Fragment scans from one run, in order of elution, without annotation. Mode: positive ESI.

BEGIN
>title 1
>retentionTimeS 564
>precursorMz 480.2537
168.081 (rel. int. 5),
181.088 (rel. int. 18),
182.096 (rel. int. 4),
184.111 (rel. int. 4),
195.103 (rel. int. 5),
196.113 (rel. int. 24),
197.113 (rel. int. 4),
250.157 (rel. int. 13),
251.072 (rel. int. 4),
252.176 (rel. int. 100),
253.177 (rel. int. 17),
356.132 (rel. int. 4),
424.190 (rel. int. 18),
480.252 (rel. int. 23)
END

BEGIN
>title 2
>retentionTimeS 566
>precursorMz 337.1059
85.063 (rel. int. 9),
97.098 (rel. int. 9),
149.127 (rel. int. 9),
189.162 (rel. int. 8),
193.113 (rel. int. 15),
201.170 (rel. int. 9),
212.058 (rel. int. 9),
264.132 (rel. int. 8),
305.185 (rel. int. 9),
308.897 (rel. int. 8),
316.194 (rel. int. 10),
326.184 (rel. int. 11),
335.137 (rel. int. 9),
337.103 (rel. int. 100)
END

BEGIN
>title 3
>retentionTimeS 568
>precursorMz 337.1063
90.978 (rel. int. 5),
171.008 (rel. int. 4),
175.008 (rel. int. 4),
219.936 (rel. int. 5),
229.088 (rel. int. 5),
241.206 (rel. int. 4),
250.927 (rel. int. 4),
261.117 (rel. int. 6),
284.997 (rel. int. 6),
292.972 (rel. int. 5),
308.337 (rel. int. 5),
324.194 (rel. int. 4),
324.918 (rel. int. 5),
337.103 (rel. int. 100)
END

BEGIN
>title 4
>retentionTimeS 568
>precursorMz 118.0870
112.954 (rel. int. 7),
118.087 (rel. int. 100)
END

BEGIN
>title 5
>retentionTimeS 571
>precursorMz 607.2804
266.043 (rel. int. 10),
280.061 (rel. int. 16),
310.108 (rel. int. 43),
324.135 (rel. int. 8),
338.101 (rel. int. 61),
339.103 (rel. int. 20),
340.117 (rel. int. 21),
471.249 (rel. int. 8),
586.724 (rel. int. 9),
588.267 (rel. int. 11),
589.267 (rel. int. 59),
590.294 (rel. int. 26),
605.268 (rel. int. 30),
607.285 (rel. int. 100)
END

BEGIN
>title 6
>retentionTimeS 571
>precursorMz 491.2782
168.087 (rel. int. 5),
182.091 (rel. int. 6),
184.114 (rel. int. 7),
197.094 (rel. int. 7),
215.029 (rel. int. 5),
215.078 (rel. int. 7),
237.081 (rel. int. 5),
257.081 (rel. int. 24),
259.099 (rel. int. 9),
283.093 (rel. int. 5),
313.142 (rel. int. 100),
314.141 (rel. int. 15),
315.149 (rel. int. 9),
327.124 (rel. int. 5)
END

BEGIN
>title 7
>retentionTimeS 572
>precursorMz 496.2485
168.080 (rel. int. 7),
183.104 (rel. int. 7),
184.114 (rel. int. 16),
203.033 (rel. int. 5),
215.032 (rel. int. 5),
215.068 (rel. int. 4),
257.082 (rel. int. 20),
271.099 (rel. int. 11),
313.142 (rel. int. 100),
314.150 (rel. int. 17),
315.155 (rel. int. 4),
440.185 (rel. int. 13),
441.185 (rel. int. 6),
496.248 (rel. int. 31)
END

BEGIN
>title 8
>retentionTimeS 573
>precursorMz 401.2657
135.116 (rel. int. 6),
216.092 (rel. int. 8),
253.025 (rel. int. 9),
259.103 (rel. int. 9),
281.132 (rel. int. 6),
294.876 (rel. int. 6),
306.984 (rel. int. 8),
335.131 (rel. int. 17),
337.209 (rel. int. 6),
362.721 (rel. int. 11),
376.008 (rel. int. 8),
382.007 (rel. int. 8),
396.030 (rel. int. 7),
401.264 (rel. int. 100)
END

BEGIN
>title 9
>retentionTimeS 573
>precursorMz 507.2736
215.038 (rel. int. 5),
229.049 (rel. int. 2),
229.088 (rel. int. 4),
245.073 (rel. int. 3),
257.082 (rel. int. 18),
271.097 (rel. int. 9),
271.133 (rel. int. 2),
283.094 (rel. int. 2),
313.064 (rel. int. 3),
313.090 (rel. int. 2),
313.144 (rel. int. 100),
314.145 (rel. int. 23),
327.157 (rel. int. 3)
END

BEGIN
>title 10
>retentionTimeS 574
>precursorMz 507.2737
201.049 (rel. int. 4),
204.039 (rel. int. 4),
215.037 (rel. int. 5),
215.072 (rel. int. 5),
217.048 (rel. int. 3),
229.051 (rel. int. 6),
245.076 (rel. int. 4),
257.081 (rel. int. 25),
259.097 (rel. int. 3),
271.094 (rel. int. 8),
272.104 (rel. int. 6),
313.143 (rel. int. 100),
314.146 (rel. int. 27),
507.269 (rel. int. 4)
END

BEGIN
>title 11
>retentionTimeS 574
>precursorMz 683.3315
122.043 (rel. int. 16),
133.078 (rel. int. 16),
147.118 (rel. int. 22),
198.114 (rel. int. 16),
238.947 (rel. int. 15),
245.076 (rel. int. 18),
257.091 (rel. int. 15),
274.799 (rel. int. 13),
275.184 (rel. int. 13),
313.142 (rel. int. 43),
314.226 (rel. int. 20),
511.351 (rel. int. 13),
681.361 (rel. int. 18),
683.334 (rel. int. 100)
END

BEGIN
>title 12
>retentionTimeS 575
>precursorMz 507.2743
187.041 (rel. int. 3),
201.052 (rel. int. 4),
203.036 (rel. int. 4),
211.071 (rel. int. 4),
217.050 (rel. int. 4),
229.082 (rel. int. 4),
257.083 (rel. int. 25),
258.086 (rel. int. 6),
259.082 (rel. int. 4),
271.099 (rel. int. 21),
299.088 (rel. int. 4),
313.144 (rel. int. 100),
314.149 (rel. int. 40),
315.146 (rel. int. 6)
END

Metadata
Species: Citrus sinensis
Acquired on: maXis 4G
Preparation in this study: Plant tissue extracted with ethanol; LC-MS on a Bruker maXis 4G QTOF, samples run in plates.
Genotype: rootstock: Swingle
Strain: Valencia
Material: Roots
Health: Sick
Hlb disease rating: 4
Title: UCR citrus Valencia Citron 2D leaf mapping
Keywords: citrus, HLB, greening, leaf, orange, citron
